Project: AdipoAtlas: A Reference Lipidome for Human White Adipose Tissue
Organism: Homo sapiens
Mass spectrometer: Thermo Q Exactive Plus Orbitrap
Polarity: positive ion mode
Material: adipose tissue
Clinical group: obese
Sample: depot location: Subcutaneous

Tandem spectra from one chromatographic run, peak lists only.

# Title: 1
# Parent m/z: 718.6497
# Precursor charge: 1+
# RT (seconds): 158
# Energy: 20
59.050 100
73.029 52
117.091 45
164.920 51
184.075 83
287.151 50
515.254 51
645.306 45
662.395 47
680.250 56
682.107 54

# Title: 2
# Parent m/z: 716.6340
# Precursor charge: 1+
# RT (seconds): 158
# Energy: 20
57.034 13
59.050 95
73.029 11
74.991 8
89.060 38
101.060 100
101.097 12
103.076 14
109.076 10
115.075 15
117.092 65
131.088 9
133.086 39
175.133 28
177.112 30
233.174 27
291.216 10
299.765 11
385.810 17

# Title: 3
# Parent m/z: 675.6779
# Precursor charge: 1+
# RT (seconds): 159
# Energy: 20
57.035 16
59.050 100
96.107 19
115.075 21
117.091 76
118.094 16
127.841 15
133.086 20
150.922 14
175.133 40
177.112 20
233.174 24

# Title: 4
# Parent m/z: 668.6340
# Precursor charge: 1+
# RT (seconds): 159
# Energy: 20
59.050 100
103.875 37
117.092 82
121.010 35
133.087 65
199.132 53
215.126 65

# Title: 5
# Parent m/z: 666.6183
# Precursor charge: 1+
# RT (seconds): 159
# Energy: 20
53.898 5
57.034 14
59.050 100
60.053 7
73.029 8
79.113 6
89.060 9
99.081 7
101.097 7
115.076 8
117.091 64
126.001 6
133.086 14
163.922 6
175.133 31
176.137 8
233.174 16
283.263 14
349.052 7
642.441 6
648.553 6

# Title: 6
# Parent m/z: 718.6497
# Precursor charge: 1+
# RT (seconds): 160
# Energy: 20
59.050 100
86.067 74
89.060 84
122.037 79
616.680 73

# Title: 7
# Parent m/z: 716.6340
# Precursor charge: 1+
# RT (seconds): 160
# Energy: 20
57.034 13
59.050 100
87.045 18
89.060 27
101.060 87
103.075 12
115.075 23
117.091 71
133.086 34
146.094 13
159.100 9
175.133 29
177.113 14
233.174 20
291.217 11
385.811 16

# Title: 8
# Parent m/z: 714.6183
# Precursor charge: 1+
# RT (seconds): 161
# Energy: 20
59.050 25
87.045 10
89.060 15
101.060 11
117.091 25
133.086 23
177.112 10
283.263 100
413.310 9
441.336 10
578.750 8
588.026 9

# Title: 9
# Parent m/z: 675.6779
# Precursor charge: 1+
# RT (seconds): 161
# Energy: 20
59.050 45
71.096 100
71.099 17
89.060 6
115.076 6
117.091 24
118.095 7
175.133 13
233.175 7
234.178 5

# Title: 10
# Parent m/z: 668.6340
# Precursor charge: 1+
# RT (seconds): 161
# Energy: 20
59.050 100
73.029 55
89.060 50
115.076 62
117.091 59
133.086 48
199.133 83

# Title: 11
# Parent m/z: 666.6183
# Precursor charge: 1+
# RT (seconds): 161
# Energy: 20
57.034 13
59.050 100
73.030 7
87.045 9
89.060 13
108.086 11
115.076 15
117.091 88
118.095 10
175.133 37
233.017 7
233.175 13
283.262 18
286.989 7
554.982 7
633.548 7

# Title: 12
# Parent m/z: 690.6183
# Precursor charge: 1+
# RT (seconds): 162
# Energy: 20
57.034 19
59.050 100
73.029 16
87.044 19
115.075 15
117.091 43
133.086 16
138.859 11
171.138 23
175.132 29
183.848 11
308.229 12

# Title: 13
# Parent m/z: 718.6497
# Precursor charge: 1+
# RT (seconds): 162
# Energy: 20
59.050 52
60.924 29
87.045 30
101.060 34
132.888 34
133.086 53
164.920 45
184.074 100
336.798 44
673.521 37

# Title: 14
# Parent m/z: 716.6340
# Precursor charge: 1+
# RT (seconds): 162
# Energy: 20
57.034 13
59.050 100
87.044 9
89.060 28
101.060 74
115.076 14
117.091 52
131.089 10
133.086 25
175.116 13
175.133 35
177.112 14
190.120 15
233.175 14
284.267 10
291.218 10
385.812 25
582.945 10

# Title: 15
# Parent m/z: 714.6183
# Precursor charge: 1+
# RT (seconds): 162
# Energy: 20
51.031 4
57.034 5
59.050 17
66.970 5
73.030 5
89.060 12
101.060 7
117.091 13
133.086 16
177.112 8
227.203 5
283.263 100
413.309 5
441.338 10
579.538 6
679.570 10

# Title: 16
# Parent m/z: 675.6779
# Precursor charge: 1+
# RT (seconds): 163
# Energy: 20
57.034 13
59.050 84
89.107 15
108.087 15
117.091 100
118.095 25
175.133 42
233.175 22
550.834 16

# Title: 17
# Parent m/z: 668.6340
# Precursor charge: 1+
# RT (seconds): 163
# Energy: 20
59.050 22
71.094 100
71.098 18
99.098 6
117.091 17
133.086 12
199.133 16
227.201 8
233.155 8
288.114 6
412.309 9

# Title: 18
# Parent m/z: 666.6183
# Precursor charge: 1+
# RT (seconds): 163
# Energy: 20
57.034 13
59.050 100
87.045 8
89.060 8
108.086 6
115.076 12
117.091 71
118.094 12
133.086 9
175.133 25
233.176 10
283.262 32
291.218 9

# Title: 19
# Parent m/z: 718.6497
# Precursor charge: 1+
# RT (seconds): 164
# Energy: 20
59.050 69
172.183 43
184.074 100
347.394 51
446.963 50
452.314 49
570.834 50
652.308 52

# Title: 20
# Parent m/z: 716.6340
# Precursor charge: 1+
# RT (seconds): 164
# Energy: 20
57.034 15
59.050 100
89.060 41
101.060 85
101.097 14
103.076 11
108.086 15
109.076 14
115.076 18
117.091 78
124.081 12
133.086 31
159.137 11
161.942 10
175.133 27
177.112 25
190.121 12
233.174 23
248.871 8
284.266 9
287.793 9
385.812 20
618.982 10

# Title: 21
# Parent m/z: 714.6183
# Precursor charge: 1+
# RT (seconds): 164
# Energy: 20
59.050 13
89.060 16
117.091 6
133.086 20
175.133 4
177.112 8
283.263 100
413.310 10
441.338 11
679.566 11

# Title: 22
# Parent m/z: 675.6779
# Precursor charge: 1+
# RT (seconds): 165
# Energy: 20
59.050 100
89.060 15
97.957 13
117.091 91
133.086 14
175.133 43
246.736 14
322.392 12
498.903 14
538.616 14
545.650 12
620.828 14

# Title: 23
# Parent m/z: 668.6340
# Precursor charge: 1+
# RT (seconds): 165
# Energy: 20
56.960 24
59.050 100
89.061 29
111.968 25
115.076 33
117.091 47
133.086 41
175.133 37
199.134 69
200.168 33
227.201 43
251.908 32
412.311 79
542.210 27
559.113 34
650.541 51

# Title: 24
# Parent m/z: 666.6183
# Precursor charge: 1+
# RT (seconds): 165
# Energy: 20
59.050 90
60.053 7
71.095 100
71.099 15
78.087 5
89.060 10
99.081 7
101.096 11
115.076 10
117.091 56
118.095 6
133.086 18
145.068 6
171.073 6
175.133 27
192.181 6
228.195 6
233.174 19
234.178 7
283.264 42
291.217 6
305.857 6
466.460 6
658.046 7

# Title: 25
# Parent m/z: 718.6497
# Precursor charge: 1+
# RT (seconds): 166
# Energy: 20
73.030 27
97.706 100
162.730 22
184.073 42
225.413 27
227.512 46

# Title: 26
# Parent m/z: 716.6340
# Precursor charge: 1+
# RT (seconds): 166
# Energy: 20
57.034 14
59.050 100
73.029 8
87.045 15
89.060 20
99.081 9
101.060 73
109.076 10
115.076 15
117.091 59
133.086 26
146.095 8
153.101 9
166.957 9
175.118 7
175.133 34
177.112 15
227.200 8
233.175 28
310.100 7
354.970 6
385.814 16
483.357 8

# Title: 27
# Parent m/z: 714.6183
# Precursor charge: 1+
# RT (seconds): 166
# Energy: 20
59.050 14
89.060 15
101.060 7
117.091 14
133.086 16
159.841 4
175.133 8
177.112 7
227.198 6
273.244 4
283.263 100
313.275 11
327.293 4
341.307 9
382.700 4
413.306 40
441.339 45
540.331 5
579.532 10
644.953 5
679.568 30

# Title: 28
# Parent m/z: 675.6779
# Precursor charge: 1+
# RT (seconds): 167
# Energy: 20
59.050 91
111.870 14
115.076 19
117.091 100
133.086 19
175.133 45
233.175 31
644.009 15

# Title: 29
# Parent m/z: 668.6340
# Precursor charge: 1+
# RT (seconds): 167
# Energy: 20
59.050 97
117.092 45
199.134 59
215.128 32
313.274 46
412.312 100
432.229 32
653.120 33

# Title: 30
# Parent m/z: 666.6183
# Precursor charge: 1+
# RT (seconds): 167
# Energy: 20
57.034 10
59.050 100
60.053 9
73.029 7
87.045 13
89.060 7
115.075 13
116.084 6
117.091 82
118.095 10
133.086 8
175.133 36
176.137 11
182.208 6
184.072 7
185.942 6
233.175 22
235.223 6
283.263 41
344.733 6
533.538 7

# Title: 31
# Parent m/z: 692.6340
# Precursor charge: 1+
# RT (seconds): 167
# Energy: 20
59.050 25
71.094 87
71.098 32
71.101 12
73.029 21
76.944 39
76.949 100
87.045 12
89.060 16
117.091 18
173.130 19
379.262 22
380.267 18
454.305 11

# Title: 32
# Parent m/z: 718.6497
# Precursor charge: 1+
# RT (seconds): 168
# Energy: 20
63.883 40
178.988 39
184.074 100
391.216 42
426.034 39

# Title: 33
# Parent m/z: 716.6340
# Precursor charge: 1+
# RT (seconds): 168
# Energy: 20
57.035 13
59.050 100
73.030 10
87.045 13
89.060 25
91.977 7
99.081 8
101.060 73
102.068 11
115.076 20
117.091 74
133.086 29
146.094 17
159.102 9
175.133 40
177.112 14
190.121 10
191.214 7
199.126 9
217.237 7
233.175 33
385.814 21
442.345 10
581.543 8
681.574 14

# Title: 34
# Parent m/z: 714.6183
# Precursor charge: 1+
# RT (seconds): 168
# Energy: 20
59.050 32
64.049 4
87.045 5
89.060 15
93.013 4
101.060 7
117.091 14
133.086 7
133.131 5
157.067 11
175.078 6
175.135 6
177.112 6
191.987 6
239.238 5
283.263 68
301.889 5
313.273 21
334.299 4
336.044 4
341.305 19
355.942 5
390.345 5
413.307 87
440.337 7
441.339 100
579.533 28
679.568 84

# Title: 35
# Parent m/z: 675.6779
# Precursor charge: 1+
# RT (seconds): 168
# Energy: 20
57.034 15
59.050 85
60.093 9
89.060 12
90.934 10
101.096 15
115.075 15
117.091 100
118.094 14
168.106 21
175.133 33
233.175 22
281.143 11
336.796 12
407.973 11
513.000 13
517.917 12
589.281 11
592.157 12

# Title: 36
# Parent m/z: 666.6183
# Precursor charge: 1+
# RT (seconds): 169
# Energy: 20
57.034 15
59.050 100
87.044 10
89.060 9
99.081 8
115.076 16
117.091 59
117.127 7
118.095 7
146.094 9
175.133 34
233.175 18
243.087 6
283.264 20
310.816 6
628.645 6

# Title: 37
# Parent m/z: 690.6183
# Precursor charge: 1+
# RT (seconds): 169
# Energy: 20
57.034 14
59.050 65
71.092 43
71.097 100
71.100 19
87.045 23
115.076 16
117.091 35
133.086 15
171.138 20
175.133 19
177.111 15
233.174 19
378.267 37
452.306 18

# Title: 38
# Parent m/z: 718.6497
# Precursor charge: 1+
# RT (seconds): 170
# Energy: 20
59.050 78
133.087 63
155.844 49
184.074 100
657.202 50

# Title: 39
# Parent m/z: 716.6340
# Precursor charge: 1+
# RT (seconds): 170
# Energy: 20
57.034 16
59.050 100
73.029 7
87.045 13
89.060 16
99.081 11
101.060 85
102.068 10
115.076 12
117.091 66
124.081 15
131.089 14
133.086 34
146.094 10
175.133 28
177.111 8
190.120 8
233.174 25
273.154 8
385.813 18
414.311 14
415.313 10
441.338 9
442.342 12
443.344 13
681.572 27

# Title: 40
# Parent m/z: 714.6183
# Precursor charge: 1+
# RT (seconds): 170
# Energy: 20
59.050 15
117.091 6
157.066 12
175.133 5
239.237 5
283.262 13
313.274 22
341.305 19
412.310 4
413.307 100
440.341 4
441.338 91
579.535 26
679.569 66

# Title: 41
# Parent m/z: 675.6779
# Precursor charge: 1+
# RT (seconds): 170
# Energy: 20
59.050 100
80.979 9
87.045 12
89.060 10
108.086 10
117.091 88
118.095 11
175.133 23
176.137 16
180.813 9
233.176 14

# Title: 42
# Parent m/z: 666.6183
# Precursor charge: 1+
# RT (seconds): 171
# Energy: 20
57.035 12
59.050 100
87.045 9
89.060 11
101.097 7
115.076 16
117.091 68
118.094 12
131.089 8
133.086 17
146.093 8
175.119 7
175.133 39
177.113 7
233.175 24
283.263 13
497.277 7
597.116 8

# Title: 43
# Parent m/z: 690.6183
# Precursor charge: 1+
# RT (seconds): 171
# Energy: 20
59.050 94
117.091 40
175.133 39
233.175 35
378.265 100

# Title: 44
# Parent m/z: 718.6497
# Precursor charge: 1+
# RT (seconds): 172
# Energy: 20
54.909 6
59.050 15
71.091 24
71.096 100
71.099 23
117.091 9
184.073 27
287.123 6
384.204 7
420.813 7

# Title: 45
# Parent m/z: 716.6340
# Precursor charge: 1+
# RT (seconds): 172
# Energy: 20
50.987 7
57.034 11
59.050 100
73.029 9
87.045 9
89.060 25
99.081 7
101.060 82
102.068 10
115.076 16
117.091 69
131.089 12
133.086 28
137.108 7
146.093 9
159.102 8
168.108 9
175.133 33
177.112 19
233.175 24
322.828 14
385.813 23
414.312 24
415.312 23
441.340 11
442.341 25
443.345 38
681.572 44

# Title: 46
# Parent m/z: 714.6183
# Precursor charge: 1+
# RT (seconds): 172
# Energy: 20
117.091 4
157.067 10
313.274 19
341.305 19
413.307 96
441.339 100
579.534 25
679.568 74

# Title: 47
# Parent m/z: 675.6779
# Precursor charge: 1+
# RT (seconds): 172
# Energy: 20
57.034 12
59.050 100
87.045 10
89.060 12
99.081 11
115.076 20
117.091 71
118.095 11
133.086 10
148.159 8
168.107 12
175.133 38
233.176 13

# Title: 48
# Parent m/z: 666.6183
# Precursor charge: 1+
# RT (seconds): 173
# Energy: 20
57.034 11
59.050 100
89.060 8
115.076 15
117.091 68
133.086 8
153.101 6
175.133 32
233.175 18
239.818 6
438.830 6
469.554 6
550.886 6

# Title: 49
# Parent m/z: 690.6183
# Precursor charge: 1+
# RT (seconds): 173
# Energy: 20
59.050 83
117.091 45
378.267 100
452.303 33

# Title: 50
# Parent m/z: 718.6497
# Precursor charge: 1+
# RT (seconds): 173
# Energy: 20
59.050 47
71.949 40
89.060 52
184.073 100
267.993 35
300.832 38
490.659 50
495.658 38
591.006 44
653.197 38

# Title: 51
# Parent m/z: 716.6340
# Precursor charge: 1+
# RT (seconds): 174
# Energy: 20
57.034 8
59.050 75
71.091 18
71.096 100
87.045 11
87.062 9
89.060 23
101.060 67
101.097 12
115.076 12
117.091 50
124.081 8
131.088 13
133.086 36
146.094 10
175.133 28
177.112 18
233.174 17
342.309 9
385.813 18
413.309 17
414.311 30
415.314 13
441.337 17
442.341 27
443.347 23
581.542 10
681.576 44
